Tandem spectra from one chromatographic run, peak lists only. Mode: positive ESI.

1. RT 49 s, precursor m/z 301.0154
++++ (50-100%): 186.090; 221.059 | +++ (20-50%): 108.069; 185.081 | ++ (5-20%): 107.061; 135.030; 154.049; 170.070; 187.091; 190.048; 204.031; 219.040; 222.065; 223.055

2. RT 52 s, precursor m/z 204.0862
++++ (50-100%): 118.066; 132.081; 142.064; 143.074; 146.060; 170.062 | +++ (20-50%): 115.055; 117.055; 127.056; 134.084; 144.079; 188.069 | ++ (5-20%): 130.066; 134.061

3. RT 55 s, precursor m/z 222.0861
++++ (50-100%): 108.069; 185.082; 186.089 | +++ (20-50%): 107.060; 134.060 | ++ (5-20%): 103.054; 109.070; 120.081; 158.075; 159.079; 169.066; 170.076; 187.091; 204.078

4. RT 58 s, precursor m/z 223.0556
++++ (50-100%): 108.068; 134.060; 185.081; 186.088 | +++ (20-50%): 107.061; 120.082; 187.091 | ++ (5-20%): 135.031; 159.077; 161.108; 170.070; 206.083; 221.058; 223.056

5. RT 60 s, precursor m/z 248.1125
++++ (50-100%): 215.078; 230.099; 248.114 | +++ (20-50%): 202.073; 214.072; 217.092; 218.100 | ++ (5-20%): 110.070; 114.069; 148.076; 158.060; 163.084; 182.061; 203.079

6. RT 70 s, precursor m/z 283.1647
++++ (50-100%): 135.033; 183.115; 202.047; 220.060; 248.056; 283.165 | +++ (20-50%): 136.038; 148.039; 164.034; 174.057; 178.049; 192.068; 203.048; 281.151

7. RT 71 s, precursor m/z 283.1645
++++ (50-100%): 135.032; 183.113; 283.165 | +++ (20-50%): 136.037; 153.043; 160.037; 166.050; 174.052; 178.052; 188.063; 202.050; 202.086; 220.059; 248.054

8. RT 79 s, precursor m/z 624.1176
++++ (50-100%): 622.032 | +++ (20-50%): 385.071; 540.010 | ++ (5-20%): 196.064; 270.032; 341.093; 359.096; 367.072; 386.078; 393.969; 403.082; 429.061; 447.076; 558.012

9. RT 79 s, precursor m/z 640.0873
++++ (50-100%): 383.032; 445.034 | +++ (20-50%): 384.040; 401.042; 427.021; 444.028; 446.032 | ++ (5-20%): 249.977; 267.993; 269.989; 381.030; 428.030; 443.034; 463.040

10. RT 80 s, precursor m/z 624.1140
++++ (50-100%): 622.033 | ++ (5-20%): 196.061; 208.031; 252.015; 385.073; 393.968; 403.076; 413.979; 429.062; 447.062; 455.984; 477.993; 540.008; 558.029

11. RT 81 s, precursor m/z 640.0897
++++ (50-100%): 383.033; 427.024; 445.033 | +++ (20-50%): 384.032; 444.024 | ++ (5-20%): 196.063; 249.985; 267.987; 381.021; 400.028; 401.047; 428.030; 446.031; 463.036

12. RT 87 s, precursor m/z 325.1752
++++ (50-100%): 293.055; 311.068 | +++ (20-50%): 225.124; 265.060; 325.177 | ++ (5-20%): 120.081; 138.052; 148.037; 168.098; 183.119; 207.114; 237.063; 240.060; 249.065

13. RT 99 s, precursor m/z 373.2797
++++ (50-100%): 129.102; 178.047; 196.059 | +++ (20-50%): 136.039; 137.107; 138.054; 146.061; 162.059; 219.093; 236.055; 244.061; 298.122; 337.077; 371.195

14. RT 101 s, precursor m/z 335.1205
++++ (50-100%): 188.069; 205.988; 222.992; 223.999; 225.001; 267.989; 317.108 | +++ (20-50%): 136.038; 136.071; 208.980; 225.996; 258.122; 268.992; 299.097

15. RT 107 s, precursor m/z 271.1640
++++ (50-100%): 271.164 | +++ (20-50%): 110.074; 119.015; 136.076; 178.049; 181.091 | ++ (5-20%): 104.052; 108.078; 136.046; 144.102; 148.074; 171.114; 196.056; 213.069

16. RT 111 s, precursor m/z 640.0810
++++ (50-100%): 383.030; 427.018; 445.031 | +++ (20-50%): 401.042; 428.021; 444.021; 446.034 | ++ (5-20%): 196.055; 267.987; 382.017; 384.029; 443.036; 447.035; 463.039

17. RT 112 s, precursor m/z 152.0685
++++ (50-100%): 108.044; 136.037 | +++ (20-50%): 107.049 | ++ (5-20%): 95.012; 109.051; 110.035; 115.092; 133.026; 133.049; 137.045; 137.064; 152.070 | + (0-5%): 106.862

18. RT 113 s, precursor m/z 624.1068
++++ (50-100%): 622.025 | +++ (20-50%): 385.068; 540.004 | ++ (5-20%): 196.058; 208.024; 333.954; 393.965; 403.079; 429.058; 447.068; 455.982; 475.993; 477.980; 558.010

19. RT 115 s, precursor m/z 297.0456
++++ (50-100%): 195.111; 295.157 | +++ (20-50%): 121.073; 135.029; 136.038; 146.015; 159.096; 178.048; 195.048; 197.087; 197.125; 220.093; 236.042; 279.034

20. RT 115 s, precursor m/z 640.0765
++++ (50-100%): 383.025; 427.017; 445.029 | +++ (20-50%): 446.033 | ++ (5-20%): 134.057; 178.047; 196.057; 267.985; 381.034; 384.029; 401.039; 428.020; 444.021; 463.035

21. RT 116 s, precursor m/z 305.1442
++++ (50-100%): 273.119; 274.124; 305.143 | +++ (20-50%): 160.040; 182.083; 188.067; 199.084; 213.096; 214.108; 215.116; 227.116; 232.116; 255.109; 260.007

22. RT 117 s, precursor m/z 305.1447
++++ (50-100%): 215.114; 273.119; 305.145 | +++ (20-50%): 200.091; 213.096; 217.095; 274.123 | ++ (5-20%): 134.057; 182.079; 196.091; 199.084; 210.091; 227.114; 255.109

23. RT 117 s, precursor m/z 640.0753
++++ (50-100%): 383.028; 427.017; 445.025 | +++ (20-50%): 196.054; 444.019; 446.031 | ++ (5-20%): 134.056; 178.046; 267.985; 384.031; 401.039; 428.017; 443.025; 463.031

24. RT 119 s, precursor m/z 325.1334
++++ (50-100%): 144.100; 207.108 | +++ (20-50%): 98.097; 101.062; 126.090; 146.055; 148.035; 166.085; 178.046; 210.109; 225.114 | ++ (5-20%): 130.050; 159.082; 323.154

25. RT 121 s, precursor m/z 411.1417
++++ (50-100%): 144.078; 218.038 | +++ (20-50%): 178.047; 196.057; 217.094; 393.135 | ++ (5-20%): 136.037; 190.013; 208.023; 219.040; 226.036; 385.064; 394.136; 395.129

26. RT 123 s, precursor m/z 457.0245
++++ (50-100%): 188.068 | +++ (20-50%): 136.038; 170.055; 178.044; 195.069; 223.066; 395.028 | ++ (5-20%): 107.044; 108.044; 129.099; 136.073; 189.070; 262.095; 304.141

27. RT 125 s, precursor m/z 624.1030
++++ (50-100%): 622.018 | +++ (20-50%): 385.066 | ++ (5-20%): 208.024; 226.036; 252.016; 270.021; 359.079; 367.060; 403.075; 429.057; 447.063; 477.982; 540.001; 541.006

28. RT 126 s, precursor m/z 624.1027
++++ (50-100%): 622.019 | +++ (20-50%): 385.062; 403.073; 447.063 | ++ (5-20%): 190.011; 208.024; 226.031; 252.012; 270.021; 359.081; 429.051; 477.984; 539.998; 558.005

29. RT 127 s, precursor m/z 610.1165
++++ (50-100%): 415.059 | +++ (20-50%): 218.035; 371.078; 389.085 | ++ (5-20%): 141.099; 196.058; 345.095; 347.075; 350.134; 369.083; 413.081; 414.111; 414.141; 607.188

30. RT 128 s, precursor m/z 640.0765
++++ (50-100%): 383.026; 427.014; 445.025 | +++ (20-50%): 384.027; 401.031; 428.019; 446.025 | ++ (5-20%): 134.058; 178.047; 196.055; 249.975; 267.986; 443.026; 444.018

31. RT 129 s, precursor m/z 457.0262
++++ (50-100%): 178.046; 188.066; 223.067 | +++ (20-50%): 170.055; 189.070; 195.072; 196.058; 264.084; 439.010 | ++ (5-20%): 179.080; 245.110; 265.139; 266.067; 294.137

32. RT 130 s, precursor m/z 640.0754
++++ (50-100%): 383.027; 445.024 | +++ (20-50%): 384.027; 427.015; 444.017; 446.026 | ++ (5-20%): 134.056; 178.046; 267.985; 401.035; 425.018; 428.017; 443.028; 463.031

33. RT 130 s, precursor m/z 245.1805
++++ (50-100%): 228.062 | +++ (20-50%): 108.041; 184.072; 190.011; 200.157; 229.065 | ++ (5-20%): 131.050; 135.029; 143.068; 153.987; 172.073; 183.089; 183.990; 218.059

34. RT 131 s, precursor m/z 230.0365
++++ (50-100%): 143.070; 158.093 | +++ (20-50%): 144.075; 168.077 | ++ (5-20%): 115.050; 118.062; 130.063; 146.056; 154.058; 157.084; 159.097; 167.068; 169.084; 170.098

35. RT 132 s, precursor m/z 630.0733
++++ (50-100%): 178.047; 196.057; 415.058 | +++ (20-50%): 240.011; 261.077; 347.068; 389.072; 417.063; 421.159; 424.154; 435.077; 435.175; 436.063; 500.982

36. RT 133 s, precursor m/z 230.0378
++++ (50-100%): 143.071; 158.093 | +++ (20-50%): 130.063; 144.077; 156.075; 157.084; 168.078 | ++ (5-20%): 117.066; 146.055; 154.061; 159.095; 167.068; 188.066; 214.083

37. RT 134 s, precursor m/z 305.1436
++++ (50-100%): 273.117; 274.124 | +++ (20-50%): 213.097; 215.111; 227.113; 305.143 | ++ (5-20%): 136.072; 199.082; 200.088; 201.095; 214.105; 217.093; 228.113; 255.109

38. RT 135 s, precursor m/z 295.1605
++++ (50-100%): 295.162 | +++ (20-50%): 135.029; 177.098; 184.074; 195.112; 202.081; 208.026; 237.120 | ++ (5-20%): 136.038; 178.045; 178.084; 196.109; 205.989; 226.035

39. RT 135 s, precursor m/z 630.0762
++++ (50-100%): 178.044; 196.058; 415.072; 421.164 | +++ (20-50%): 129.097; 162.055; 204.084; 240.020; 321.092; 365.042; 371.069; 416.069; 417.069; 482.972

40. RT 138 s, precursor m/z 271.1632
++++ (50-100%): 271.163 | +++ (20-50%): 136.074; 255.109 | ++ (5-20%): 108.080; 119.017; 126.087; 135.092; 144.100; 152.070; 154.085; 171.112; 178.049; 211.117; 253.156

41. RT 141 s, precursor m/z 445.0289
++++ (50-100%): 253.114 | +++ (20-50%): 178.052; 196.058; 252.120; 383.031 | ++ (5-20%): 129.101; 205.986; 232.091; 249.110; 249.976; 267.990; 340.040; 408.992; 427.016

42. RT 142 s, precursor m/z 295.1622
++++ (50-100%): 195.111; 295.161 | +++ (20-50%): 136.074; 178.046; 187.084; 196.117; 276.082 | ++ (5-20%): 137.081; 152.074; 154.048; 179.058; 197.089; 205.985; 258.072

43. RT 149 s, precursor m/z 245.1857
++++ (50-100%): 197.069; 215.081 | +++ (20-50%): 170.059 | ++ (5-20%): 107.049; 120.085; 143.068; 152.111; 165.027; 171.061; 198.070; 216.079; 217.071; 217.090; 227.093

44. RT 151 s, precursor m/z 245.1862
++++ (50-100%): 197.071 | +++ (20-50%): 170.059; 198.073; 215.082 | ++ (5-20%): 107.049; 144.083; 162.058; 179.057; 186.087; 187.096; 196.065; 216.083; 227.086; 229.063

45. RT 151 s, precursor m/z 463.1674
++++ (50-100%): 122.073; 463.164 | +++ (20-50%): 139.098; 159.113; 167.084; 176.112; 187.113; 219.043; 225.105; 261.054; 278.098; 279.066; 461.149 | ++ (5-20%): 137.083

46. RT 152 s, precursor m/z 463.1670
++++ (50-100%): 122.072; 463.165 | +++ (20-50%): 120.080; 129.099; 199.107; 219.043; 461.160 | ++ (5-20%): 139.038; 159.111; 167.094; 194.078; 221.113; 279.067; 461.195

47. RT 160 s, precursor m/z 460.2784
++++ (50-100%): 159.112; 187.108 | +++ (20-50%): 122.071; 123.080; 157.134; 160.117; 161.093; 185.128 | ++ (5-20%): 136.075; 182.080; 201.123; 230.115; 300.194; 443.183

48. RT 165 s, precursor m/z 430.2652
++++ (50-100%): 143.117; 171.113 | +++ (20-50%): 110.071; 136.076; 155.080; 186.119; 215.139; 228.137; 229.129; 260.054; 261.054; 262.079; 278.067; 414.154

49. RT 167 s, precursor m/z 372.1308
++++ (50-100%): 110.072; 129.102; 158.117; 160.040; 178.049; 230.045; 236.057 | +++ (20-50%): 136.075; 146.060; 148.039; 166.051; 188.034; 216.063; 262.069

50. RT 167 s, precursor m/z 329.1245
++++ (50-100%): 329.120 | +++ (20-50%): 129.101; 135.028; 137.069; 166.035; 170.061; 207.077; 211.071; 225.116; 229.156; 243.119; 268.108; 283.105; 313.126

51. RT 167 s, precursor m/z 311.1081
++++ (50-100%): 211.055; 311.106 | +++ (20-50%): 148.040; 165.049; 166.049 | ++ (5-20%): 120.045; 120.084; 129.102; 136.040; 151.029; 162.020; 169.056; 175.121; 265.097

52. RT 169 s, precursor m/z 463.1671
++++ (50-100%): 122.072; 123.078; 463.166 | +++ (20-50%): 139.097 | ++ (5-20%): 115.022; 136.078; 137.083; 177.112; 204.105; 219.122; 221.136; 237.054; 297.078; 314.102

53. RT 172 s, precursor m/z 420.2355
++++ (50-100%): 110.070; 129.103; 158.097; 188.070; 231.113 | +++ (20-50%): 114.067; 120.079; 144.080; 146.060; 214.087; 235.105; 237.133; 240.127; 253.096

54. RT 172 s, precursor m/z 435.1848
++++ (50-100%): 136.074; 418.160; 435.187 | +++ (20-50%): 120.082; 136.040; 155.080; 178.052; 195.076; 196.056; 216.074; 220.066; 253.157; 258.105; 416.185

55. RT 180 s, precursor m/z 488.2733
++++ (50-100%): 143.120 | +++ (20-50%): 129.104; 136.074; 141.068; 146.062; 171.111; 180.108; 189.121; 192.066; 225.125; 226.120; 231.090; 244.099; 259.096

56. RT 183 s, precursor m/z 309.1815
++++ (50-100%): 209.129; 309.182 | +++ (20-50%): 147.091 | ++ (5-20%): 101.060; 109.073; 110.072; 120.079; 146.058; 162.055; 191.122; 207.069; 210.133; 220.029; 251.090

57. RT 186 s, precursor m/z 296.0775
++++ (50-100%): 120.079; 136.076; 160.041; 179.119; 180.102; 197.130; 279.166 | +++ (20-50%): 129.102; 157.066; 162.094; 195.076; 196.063; 198.112; 252.076

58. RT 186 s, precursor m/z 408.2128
++++ (50-100%): 301.092; 391.125 | +++ (20-50%): 120.080; 136.077 | ++ (5-20%): 121.084; 129.103; 188.072; 197.164; 215.049; 233.163; 302.095; 319.101; 375.062; 392.124

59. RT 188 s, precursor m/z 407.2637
++++ (50-100%): 391.123 | +++ (20-50%): 120.083; 129.102; 301.093 | ++ (5-20%): 136.074; 192.066; 197.165; 201.124; 214.043; 215.052; 257.104; 302.093; 319.104; 392.130

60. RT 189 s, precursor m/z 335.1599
++++ (50-100%): 235.107; 335.160 | ++ (5-20%): 129.103; 132.081; 135.056; 136.077; 149.071; 152.068; 160.039; 170.070; 236.111; 237.114; 245.131; 287.103

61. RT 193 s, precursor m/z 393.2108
++++ (50-100%): 393.207 | +++ (20-50%): 120.079; 129.104; 130.050; 136.044; 136.075; 154.046; 170.116; 192.069 | ++ (5-20%): 148.033; 182.082; 231.111; 373.135; 391.174

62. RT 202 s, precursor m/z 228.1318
++++ (50-100%): 154.064; 181.074; 199.084 | ++ (5-20%): 153.057; 155.065; 180.065; 182.077; 200.088; 209.071 | + (0-5%): 126.058; 127.058; 133.100; 138.100; 145.069

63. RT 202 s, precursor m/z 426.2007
++++ (50-100%): 273.121; 393.107; 411.117 | +++ (20-50%): 120.081; 136.076 | ++ (5-20%): 110.070; 129.100; 163.035; 164.037; 164.070; 274.125; 349.142; 394.117; 409.153

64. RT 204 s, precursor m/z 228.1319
++++ (50-100%): 154.064; 181.075; 199.084 | +++ (20-50%): 182.078; 200.088 | ++ (5-20%): 111.046; 130.063; 134.096; 153.054; 155.063; 156.075; 183.080; 209.070; 228.132

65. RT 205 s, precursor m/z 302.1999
++++ (50-100%): 143.116 | ++ (5-20%): 100.077; 130.065; 131.069; 144.115; 164.068; 166.057; 168.099; 206.056; 259.089; 259.158; 266.169; 268.053; 287.078

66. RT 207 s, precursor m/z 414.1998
++++ (50-100%): 138.090; 273.122 | +++ (20-50%): 260.089 | ++ (5-20%): 124.075; 168.064; 200.069; 255.110; 261.091; 274.124; 275.102; 277.116 | + (0-5%): 227.115; 257.090; 278.118

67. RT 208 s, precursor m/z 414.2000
++++ (50-100%): 138.090; 273.121 | +++ (20-50%): 255.111; 260.090; 277.116 | ++ (5-20%): 124.074; 168.064; 200.069; 256.111; 261.093; 274.122 | + (0-5%): 139.094; 214.083; 227.116

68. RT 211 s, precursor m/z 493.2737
++++ (50-100%): 155.119; 265.083; 267.119; 493.274 | +++ (20-50%): 110.071; 119.050; 120.082; 129.101; 180.059; 201.121; 215.081; 229.158; 251.069; 266.088

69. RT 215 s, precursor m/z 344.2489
++++ (50-100%): 185.161; 309.120 | +++ (20-50%): 120.079; 227.074; 237.091; 265.083; 327.129 | ++ (5-20%): 129.099; 180.096; 187.140; 226.087; 266.090; 297.106; 325.122

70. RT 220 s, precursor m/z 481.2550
++++ (50-100%): 481.255 | +++ (20-50%): 120.080; 136.074 | ++ (5-20%): 110.071; 116.067; 129.098; 136.037; 148.039; 166.048; 201.119; 245.180; 249.116; 301.116; 391.206

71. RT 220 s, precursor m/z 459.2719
++++ (50-100%): 120.078; 129.100; 136.073; 201.120; 215.132; 439.110 | +++ (20-50%): 155.078; 180.096; 183.107; 229.141; 299.098; 422.108; 423.118; 444.182

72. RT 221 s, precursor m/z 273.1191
++++ (50-100%): 212.068; 229.093 | +++ (20-50%): 110.068; 133.101; 146.091; 172.075; 184.069; 202.043; 202.083; 214.070; 226.077; 230.100; 256.053; 257.090

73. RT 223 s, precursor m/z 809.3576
++++ (50-100%): 244.088 | +++ (20-50%): 216.095; 343.154; 426.195; 444.201; 555.234; 573.241; 809.352 | ++ (5-20%): 201.120; 203.093; 231.096; 237.118; 312.153; 556.239

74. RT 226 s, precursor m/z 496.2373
++++ (50-100%): 175.036; 408.138; 496.238 | +++ (20-50%): 149.057; 351.082; 409.141 | ++ (5-20%): 147.042; 161.057; 176.040; 191.030; 283.092; 309.071; 325.102; 479.214

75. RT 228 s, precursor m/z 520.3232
++++ (50-100%): 133.083; 136.075; 177.110 | +++ (20-50%): 120.080; 129.098; 131.069; 134.088; 143.114; 159.087; 200.133; 228.126; 247.098; 249.150; 503.301

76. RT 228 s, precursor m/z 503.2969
++++ (50-100%): 120.078; 133.082; 197.125; 201.119; 242.145 | +++ (20-50%): 110.067; 132.081; 136.074; 143.114; 154.050; 171.111; 224.058; 225.112; 243.130

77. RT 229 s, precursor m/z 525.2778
++++ (50-100%): 525.278 | +++ (20-50%): 136.073 | ++ (5-20%): 120.078; 129.099; 144.073; 146.058; 159.090; 165.048; 175.088; 187.106; 215.136; 228.132; 281.093; 523.220

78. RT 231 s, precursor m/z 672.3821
++++ (50-100%): 199.176; 242.145; 243.131; 260.154; 315.125; 428.211 | +++ (20-50%): 159.073; 197.125; 213.086; 227.170; 240.091; 300.149; 413.232; 672.379

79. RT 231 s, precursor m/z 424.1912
++++ (50-100%): 120.078; 136.071; 273.118; 424.188 | +++ (20-50%): 129.062; 129.100; 130.061; 203.060; 204.111; 232.098; 277.121; 389.066; 391.087; 409.070

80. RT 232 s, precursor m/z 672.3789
++++ (50-100%): 199.176; 242.147; 243.130; 315.126 | +++ (20-50%): 187.068; 197.123; 227.173; 260.155; 273.116; 284.190; 416.209; 428.210; 541.293; 672.380

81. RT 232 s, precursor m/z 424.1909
++++ (50-100%): 273.118; 424.190 | +++ (20-50%): 110.071; 120.078; 129.101; 136.037; 136.074; 162.050; 201.117; 255.108; 279.141; 386.072; 391.086; 409.099

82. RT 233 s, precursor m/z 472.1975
++++ (50-100%): 299.097; 317.107 | +++ (20-50%): 318.109 | ++ (5-20%): 124.073; 136.073; 138.089; 182.079; 281.088; 300.100; 335.117; 433.099 | + (0-5%): 129.099; 192.061; 298.064

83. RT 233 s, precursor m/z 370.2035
++++ (50-100%): 335.095; 353.108 | +++ (20-50%): 120.079; 129.101; 135.088; 138.087; 162.054; 188.063; 188.105; 198.051; 229.133; 291.109; 332.067; 352.149

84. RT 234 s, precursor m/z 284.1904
++++ (50-100%): 114.125; 284.191 | +++ (20-50%): 115.129; 142.120; 156.005; 185.124; 266.180 | ++ (5-20%): 108.043; 108.079; 135.027; 184.108; 186.083; 186.129; 266.235

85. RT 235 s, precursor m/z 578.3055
++++ (50-100%): 136.073; 173.123; 201.119; 279.128; 300.185 | +++ (20-50%): 120.079; 143.116; 159.106; 174.127; 175.071; 180.092; 203.102; 229.148; 529.204

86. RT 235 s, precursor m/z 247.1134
++++ (50-100%): 159.088; 187.083 | ++ (5-20%): 160.091; 188.086 | + (0-5%): 116.048; 118.063; 132.079; 144.066; 186.088; 230.084

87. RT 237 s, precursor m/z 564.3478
++++ (50-100%): 129.103; 133.084 | +++ (20-50%): 120.076; 136.072; 138.055; 155.116; 166.046; 177.110; 195.085; 196.060; 243.072; 243.135; 319.133; 562.190

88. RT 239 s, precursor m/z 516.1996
++++ (50-100%): 120.079; 180.096; 215.135 | +++ (20-50%): 130.049; 136.075; 216.141; 229.121; 230.110; 280.127; 285.147; 306.097; 392.194; 482.226; 499.110

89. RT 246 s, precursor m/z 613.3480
++++ (50-100%): 613.348 | +++ (20-50%): 331.129; 450.134; 468.144 | ++ (5-20%): 129.101; 136.077; 173.127; 216.140; 292.103; 314.125; 387.231; 432.125; 469.155; 611.233

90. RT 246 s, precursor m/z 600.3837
++++ (50-100%): 143.121; 171.115; 242.154 | +++ (20-50%): 228.137; 299.175; 313.230 | ++ (5-20%): 172.117; 180.109; 203.141; 243.156; 270.186; 341.224; 483.336; 511.332

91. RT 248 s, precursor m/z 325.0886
++++ (50-100%): 279.081 | +++ (20-50%): 222.084; 223.087; 280.084 | ++ (5-20%): 136.039; 164.070; 183.074; 221.073; 233.075; 250.079; 251.085; 281.100; 297.088; 307.075

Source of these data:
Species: Homo sapiens
Instrument: maXis
Study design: MS/MS data were collected from human stool samples in a time course study.
Method: maXis instrument, MS/MS
Material: stool
Title: Human Stool Study from Human Stool
Keywords: Human, Time Course, Stool
